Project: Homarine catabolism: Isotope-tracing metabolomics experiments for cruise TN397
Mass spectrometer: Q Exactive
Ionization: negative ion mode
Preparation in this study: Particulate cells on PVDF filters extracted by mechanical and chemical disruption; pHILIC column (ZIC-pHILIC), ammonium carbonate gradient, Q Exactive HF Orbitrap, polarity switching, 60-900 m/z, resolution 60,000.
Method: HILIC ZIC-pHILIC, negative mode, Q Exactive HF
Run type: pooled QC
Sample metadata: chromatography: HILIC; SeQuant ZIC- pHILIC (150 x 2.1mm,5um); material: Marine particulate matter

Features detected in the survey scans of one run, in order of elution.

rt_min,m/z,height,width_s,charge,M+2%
3.96,148.0701,4.3e4,14,-,-
3.96,112.0141,4.1e4,9,-,-
3.99,139.9371,7.9e4,24,-,-
3.99,292.1921,4.5e4,6,-,-
4.00,91.0209,2.9e5,344,-,-
4.00,178.0727,5.9e4,15,-,-
4.00,115.0057,5.1e4,23,-,-
4.02,205.0721,5.2e4,8,-,-
4.03,187.1082,8.1e4,33,-,-
4.03,115.0138,4.1e4,6,-,-
4.05,115.0502,1.1e5,5,-,-
4.05,124.0387,5.3e4,7,-,-
4.06,97.0396,5.2e5,58,-,-
4.06,177.0775,3.3e5,59,-,-
4.06,65.9973,3.3e5,15,-,-
4.06,149.0459,3.3e5,34,-,-
4.06,69.0082,3.2e5,28,-,-
4.06,135.0667,2.9e5,10,-,-
4.06,111.0189,2.9e5,30,-,-
4.06,98.0348,1.4e5,14,-,-
4.06,79.0289,1.4e5,10,-,-
4.06,139.0615,1.0e5,11,-,-
4.08,138.0299,1.2e5,29,-,-
4.08,151.0616,1.1e5,31,-,-
4.08,149.0823,9.1e4,22,-,-
4.08,66.0165,7.7e4,8,-,-
4.08,107.0603,4.1e4,9,-,-
4.08,110.0712,4.1e4,7,-,-
4.11,61.0020,3.1e5,5,-,-
4.11,104.0243,2.4e5,15,-,-
4.11,204.0886,9.4e4,16,-,-
4.11,164.0569,7.1e4,15,-,-
4.11,99.0552,6.4e4,26,-,-
4.11,230.1047,6.0e4,10,-,-
4.11,158.0545,4.1e4,7,-,-
4.14,223.0736,4.6e4,7,-,-
4.15,93.0083,4.9e5,23,-,-
4.15,102.0549,2.3e5,82,-,-
4.15,158.0464,1.7e5,17,-,-
4.15,94.0035,1.3e5,15,-,-
4.15,199.0733,1.2e5,5,-,-
4.15,80.0242,9.3e4,28,-,-
4.15,68.0242,8.7e4,17,-,-
4.15,155.0355,8.5e4,24,-,-
4.15,85.0031,7.7e4,18,-,-
4.15,128.0343,6.6e4,126,-,-
4.15,126.0299,6.5e4,32,-,-
4.15,151.0505,5.6e4,8,-,-
4.15,131.0434,5.2e4,10,-,-
4.15,82.0480,5.2e4,6,-,-
4.17,96.9836,8.2e4,37,-,-
4.17,116.9334,5.8e4,15,-,-
4.18,133.0590,1.3e5,13,-,-
4.18,134.0544,6.3e4,11,-,-
4.18,222.9697,4.9e4,10,-,-
4.18,182.0466,4.5e4,5,-,-
4.20,108.0192,3.2e5,61,-,-
4.20,213.0891,1.4e5,11,-,-
4.22,134.0588,8.9e4,52,-,-
4.23,115.0753,3.4e5,224,-,-
4.23,62.9913,1.3e5,11,-,-
4.23,61.0270,1.0e5,15,-,-
4.23,205.0723,4.9e4,9,-,-
4.25,61.9784,1.5e5,15,-,-
4.25,226.9447,7.4e4,17,-,-
4.25,101.0345,6.6e4,84,-,-
4.25,176.0571,5.5e4,6,-,-
4.26,119.0353,1.0e5,26,-,-
4.26,141.0005,8.3e4,10,-,-
4.26,143.0353,7.6e4,65,-,-
4.26,96.0443,7.5e4,60,-,-
4.26,105.9824,7.4e4,11,-,-
4.26,147.0554,6.4e4,17,-,-
4.26,123.9944,5.2e4,9,-,-
4.28,76.9868,4.0e5,7,-,-
4.28,94.0398,1.2e5,18,-,-
4.28,222.0630,8.5e4,18,-,-
4.28,210.9494,7.6e4,11,-,-
4.28,154.0613,7.3e4,36,-,-
4.29,62.9842,3.6e5,15,-,-
4.29,273.0764,1.5e5,14,-,-
4.29,80.0242,8.8e4,9,-,-
4.29,82.9598,5.7e4,6,-,-
4.31,146.9650,2.3e5,18,-,-
4.32,209.9486,5.2e5,13,-,-
4.32,211.9460,7.0e4,8,-,-
4.32,157.0115,6.3e4,6,-,-
4.32,196.0622,4.6e4,6,-,-
4.34,256.2363,1.8e5,171,-,-
4.34,129.0183,1.6e5,17,-,-
4.34,109.9409,7.0e4,22,-,-
4.35,178.0615,7.0e4,8,-,-
4.35,137.0710,5.5e4,7,-,-
4.35,189.0887,5.4e4,7,-,-
4.39,201.0889,7.2e4,25,-,-
4.42,61.0042,9.9e4,8,-,-
4.42,115.0502,9.2e4,26,-,-
4.42,136.9474,4.4e4,16,-,-
4.43,61.0268,1.1e5,10,-,-
4.43,115.0137,4.2e4,9,-,-
